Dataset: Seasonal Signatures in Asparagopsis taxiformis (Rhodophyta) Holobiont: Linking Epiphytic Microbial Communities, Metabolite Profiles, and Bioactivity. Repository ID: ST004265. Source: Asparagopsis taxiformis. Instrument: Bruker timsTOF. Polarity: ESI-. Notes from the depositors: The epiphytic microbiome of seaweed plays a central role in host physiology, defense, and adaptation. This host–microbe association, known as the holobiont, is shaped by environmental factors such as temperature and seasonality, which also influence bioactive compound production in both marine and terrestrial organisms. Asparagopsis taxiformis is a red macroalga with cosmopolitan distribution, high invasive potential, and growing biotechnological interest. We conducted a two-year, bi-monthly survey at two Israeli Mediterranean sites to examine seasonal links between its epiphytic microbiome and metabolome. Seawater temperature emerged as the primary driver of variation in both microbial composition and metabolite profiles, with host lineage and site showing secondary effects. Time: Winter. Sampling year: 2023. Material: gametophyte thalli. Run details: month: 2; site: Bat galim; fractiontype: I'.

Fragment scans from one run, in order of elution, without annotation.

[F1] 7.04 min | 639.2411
299.045 38
401.004 75
402.017 45
555.287 85
556.289 100

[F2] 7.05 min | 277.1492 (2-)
172.315 1
206.241 1
274.182 1
277.149 100
278.650 2
279.141 1
279.149 2
457.336 11
458.321 1
458.341 2
490.012 1

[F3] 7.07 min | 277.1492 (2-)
194.292 1
217.110 1
223.050 1
277.149 100
457.337 8
458.339 3
459.330 1
459.346 1
527.964 1

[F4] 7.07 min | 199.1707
199.171 100

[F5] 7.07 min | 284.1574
284.156 100

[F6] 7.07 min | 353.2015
352.217 16
353.202 100

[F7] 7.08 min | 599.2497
182.999 21
228.980 21
246.987 19
301.045 28
303.015 42
381.169 25
423.179 100
424.180 18
500.279 22
599.248 23

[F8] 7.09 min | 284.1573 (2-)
241.216 7
284.157 100
287.223 41
471.353 12

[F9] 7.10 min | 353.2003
291.193 17
353.201 100

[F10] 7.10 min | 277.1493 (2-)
239.204 1
277.149 100
279.144 2
457.336 15
458.343 3
459.331 1
488.369 2

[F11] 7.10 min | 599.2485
144.958 50
183.000 45
204.980 100
246.995 64
303.016 43
321.029 64
381.165 45
423.183 85
475.351 45
477.191 58

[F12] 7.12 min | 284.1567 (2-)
284.157 100
287.224 20
445.674 4
471.350 7
